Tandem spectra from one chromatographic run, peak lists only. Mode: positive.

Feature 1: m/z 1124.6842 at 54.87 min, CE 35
863.467 2
994.605 6
995.639 6
1037.500 2
1038.609 4
1065.640 81
1066.604 100
1067.547 2
1095.618 2
1096.643 4
1105.626 21
1106.595 25

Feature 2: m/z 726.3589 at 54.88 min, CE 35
232.270 4
249.147 6
264.023 5
312.138 3
338.388 5
343.151 4
348.798 4
371.248 3
450.104 4
459.242 3
466.135 3
471.529 3
484.454 3
491.516 6
514.526 4
516.547 6
534.285 4
535.222 3
596.332 84
597.469 12
608.861 34
609.495 30
613.546 100
614.633 7
628.311 10
643.075 8
669.628 3
672.659 5
707.574 54
708.362 52

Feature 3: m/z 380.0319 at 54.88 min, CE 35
311.933 100

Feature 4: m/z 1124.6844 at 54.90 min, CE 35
864.584 2
994.583 4
995.639 8
1038.556 4
1065.645 54
1066.597 100
1096.607 4
1105.539 10
1106.615 26

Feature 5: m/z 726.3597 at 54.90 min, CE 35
328.276 3
399.917 3
429.421 5
459.433 3
464.430 2
470.354 3
471.454 2
482.467 2
485.228 9
487.144 2
488.104 3
492.930 6
502.730 3
513.265 10
514.396 3
516.463 2
520.984 6
545.723 3
583.433 7
594.806 7
596.315 100
604.980 6
609.381 14
613.381 46
627.677 3
628.683 2
640.586 13
695.399 3
707.565 46
708.520 39

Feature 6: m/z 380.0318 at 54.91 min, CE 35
311.960 100

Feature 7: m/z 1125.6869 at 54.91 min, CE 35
864.512 2
995.655 7
996.745 5
1038.624 3
1039.628 3
1066.528 100
1067.617 80
1096.577 4
1097.655 3
1106.639 22
1107.634 22

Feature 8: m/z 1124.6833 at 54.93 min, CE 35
994.598 5
995.577 8
1038.617 4
1065.775 72
1066.683 100
1096.624 5
1105.790 15
1106.688 26

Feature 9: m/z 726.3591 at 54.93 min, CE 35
329.325 6
332.373 5
375.108 3
384.218 2
429.174 5
446.291 3
447.116 2
465.382 6
485.651 5
487.225 7
495.357 3
504.455 5
512.933 5
516.380 13
527.207 3
578.712 2
596.400 100
597.474 18
608.411 4
609.319 74
613.462 62
627.711 3
637.628 2
645.970 2
663.412 5
679.476 7
691.507 5
695.388 7
707.493 23
708.372 99
709.273 3

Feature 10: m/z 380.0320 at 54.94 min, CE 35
311.934 100

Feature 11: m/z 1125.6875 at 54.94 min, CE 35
994.991 2
995.713 5
996.597 5
1039.661 3
1066.592 59
1067.614 100
1096.667 2
1097.674 4
1106.621 12
1107.654 26

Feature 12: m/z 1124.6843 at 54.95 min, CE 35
863.447 3
994.594 7
995.603 6
1037.634 3
1038.649 3
1065.692 100
1066.620 88
1095.598 3
1096.642 4
1105.654 22
1106.659 24

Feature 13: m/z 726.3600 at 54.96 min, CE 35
242.283 7
271.220 6
275.136 13
289.033 14
295.354 10
336.356 14
340.879 9
357.145 17
379.455 8
445.103 4
484.791 15
489.273 9
514.073 22
516.292 6
524.607 15
553.478 15
557.676 12
563.557 27
585.371 4
596.222 18
597.646 21
608.790 5
609.417 21
612.253 12
613.463 100
614.345 41
627.532 7
632.844 7
652.175 18
655.424 17
669.381 10
694.650 7
698.628 10
707.422 43
708.415 67
709.176 26

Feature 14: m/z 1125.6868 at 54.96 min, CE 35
995.628 6
996.756 5
1038.659 2
1039.662 4
1066.589 81
1067.592 100
1096.733 4
1097.804 3
1106.578 16
1107.641 24

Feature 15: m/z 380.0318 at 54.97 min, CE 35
311.916 100

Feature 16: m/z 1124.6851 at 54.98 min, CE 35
994.607 4
995.609 7
1037.636 2
1038.629 3
1065.656 49
1066.641 100
1096.746 4
1105.799 16
1106.697 22

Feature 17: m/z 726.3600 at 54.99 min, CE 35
294.022 12
327.320 7
345.129 5
358.906 15
373.034 6
426.699 13
427.411 6
441.202 14
445.531 5
455.699 12
470.472 9
484.425 11
485.368 12
515.301 9
519.310 18
545.561 4
558.251 6
563.458 14
572.091 12
585.145 10
596.465 38
597.139 21
609.301 35
613.621 100
614.638 55
622.571 10
637.217 17
639.592 12
652.537 44
658.360 7
680.120 6
683.256 8
698.660 11
707.911 93
708.782 12
709.409 13

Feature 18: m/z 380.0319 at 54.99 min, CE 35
311.948 100

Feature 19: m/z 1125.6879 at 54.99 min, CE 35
900.625 2
995.628 6
996.743 7
1038.615 3
1039.657 3
1066.580 81
1067.600 100
1068.538 2
1096.634 2
1097.672 4
1106.607 17
1107.638 26

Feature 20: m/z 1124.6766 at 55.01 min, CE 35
863.533 2
994.588 7
995.705 7
1037.680 3
1038.712 4
1065.673 96
1066.621 100
1095.623 4
1096.667 4
1105.633 19
1106.630 26

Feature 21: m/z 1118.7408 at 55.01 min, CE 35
611.363 34
619.298 27
1081.630 46
1100.842 100

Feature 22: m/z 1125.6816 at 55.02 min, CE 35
995.581 4
996.585 7
1038.565 2
1039.609 4
1066.565 55
1067.604 100
1096.530 2
1097.595 3
1106.526 12
1107.606 27

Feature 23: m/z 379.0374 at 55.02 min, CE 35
309.983 33
310.951 100

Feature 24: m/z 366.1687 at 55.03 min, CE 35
146.991 4
161.181 32
171.938 8
176.126 4
184.210 17
203.998 12
216.002 7
221.198 5
227.265 11
228.073 29
248.257 7
249.986 23
251.009 4
252.149 24
253.269 11
265.300 26
275.152 12
277.157 30
287.968 22
296.108 4
303.086 23
305.059 28
305.974 9
307.293 20
311.276 19
315.967 13
323.393 36
333.335 8
334.235 100
334.887 45
336.380 26
338.250 20
348.379 5
349.433 10
350.373 7
351.342 77

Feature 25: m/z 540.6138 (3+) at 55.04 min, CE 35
206.236 22
241.982 8
381.309 19
406.279 13
426.491 6
441.532 18
469.364 17
481.058 17
491.244 18
495.428 6
512.469 10
523.097 6
525.408 31
528.146 4
561.176 7
626.250 20
655.769 18
682.379 19
736.506 100
791.298 27
809.392 31
1059.747 7

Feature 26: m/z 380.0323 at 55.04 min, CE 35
311.951 100

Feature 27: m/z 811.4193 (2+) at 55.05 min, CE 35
308.231 3
439.207 2
538.362 2
665.815 5
666.564 10
680.097 45
680.948 9
722.663 11
723.562 3
727.675 6
736.603 100
737.472 20
788.145 19
788.915 4
793.241 6
794.021 5
801.720 6
994.488 4
1065.476 8
1066.481 4
1164.519 14
1165.537 12
1166.531 3
1221.514 6
1222.595 5

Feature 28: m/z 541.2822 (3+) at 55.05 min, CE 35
489.309 2
491.501 15
498.116 5
510.025 6
525.819 10
680.196 7
736.735 100
737.402 16

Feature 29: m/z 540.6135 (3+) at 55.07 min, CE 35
240.426 6
257.891 5
294.187 4
404.750 23
465.322 5
469.143 5
471.909 3
482.227 4
483.074 4
483.894 10
497.947 15
627.340 19
736.164 6
736.843 100
755.470 20
808.027 10
861.580 4
1083.601 8
1194.676 8
1222.443 3

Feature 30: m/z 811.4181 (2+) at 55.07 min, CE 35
308.219 3
456.236 2
666.166 13
667.062 3
680.118 48
680.978 10
722.664 12
723.547 3
727.983 6
736.659 100
737.536 16
787.829 6
788.533 15
792.652 3
793.361 7
794.248 4
801.776 6
994.357 4
995.464 3
1065.480 6
1066.596 4
1164.537 17
1165.541 11
1166.562 3
1221.547 6
1222.539 5

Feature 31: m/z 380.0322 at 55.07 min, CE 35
311.917 100

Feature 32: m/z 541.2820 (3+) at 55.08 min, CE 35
491.061 3
491.732 6
497.921 5
509.829 8
525.402 2
526.009 3
680.115 5
736.713 100

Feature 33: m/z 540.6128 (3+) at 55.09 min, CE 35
315.575 4
333.148 3
399.173 3
429.594 3
462.867 7
471.448 5
491.643 6
493.390 3
497.510 19
498.188 9
513.297 3
523.354 3
525.837 9
527.423 6
533.363 6
566.411 2
604.310 4
626.258 5
680.633 2
736.551 100
1066.172 7
1165.979 6

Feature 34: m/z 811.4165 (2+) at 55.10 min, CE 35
308.160 2
456.275 2
665.867 8
666.663 9
680.102 50
680.940 12
722.678 14
723.503 3
727.758 4
736.615 100
737.416 18
788.219 22
789.136 3
793.597 7
801.775 6
994.441 4
995.483 3
1065.490 7
1066.506 4
1164.488 14
1165.522 12
1166.607 4
1221.544 7
1222.519 5

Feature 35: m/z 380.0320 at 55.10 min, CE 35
312.017 100

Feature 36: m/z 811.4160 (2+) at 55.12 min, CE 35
308.157 3
456.321 2
666.087 10
666.840 3
680.125 50
680.938 10
722.631 13
727.671 3
736.650 100
737.520 13
788.142 16
789.041 4
793.162 7
793.881 5
801.693 4
994.448 4
1065.463 7
1066.583 4
1164.562 13
1165.627 12
1166.544 3
1221.566 6
1222.604 6

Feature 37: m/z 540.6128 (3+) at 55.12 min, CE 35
210.060 6
315.975 26
321.281 7
392.279 6
471.836 10
482.889 31
491.456 100
512.458 27
523.319 35
736.226 71
737.115 31
801.293 17
1137.684 9
1221.665 27

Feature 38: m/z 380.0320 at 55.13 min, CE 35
311.929 100

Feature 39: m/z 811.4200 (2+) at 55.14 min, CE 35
308.194 4
666.111 11
667.023 5
679.813 19
680.651 37
722.792 12
723.516 3
727.755 4
728.564 3
736.687 100
737.435 22
787.776 4
788.379 11
789.017 6
793.387 11
794.545 2
801.783 3
994.353 3
995.366 3
1065.490 7
1066.545 6
1164.498 12
1165.513 15
1166.554 4
1221.534 4
1222.564 7
1223.681 3

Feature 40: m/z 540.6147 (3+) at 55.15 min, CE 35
189.141 17
195.109 26
318.308 16
341.386 71
363.370 6
404.859 51
406.719 24
425.004 60
489.427 54
491.257 50
495.177 12
497.885 14
508.157 18
509.419 18
522.404 13
625.381 12
626.381 11
679.827 100
728.514 12
744.313 30
810.395 36
829.672 8

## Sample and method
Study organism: Brassica oleracea var. capitata
Mass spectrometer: LTQ-FT (Thermo Fisher Scientific)
This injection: tissue: leaf; cultivar: Satsuki Jouou; organism: Brassica oleracea var. capitata
Data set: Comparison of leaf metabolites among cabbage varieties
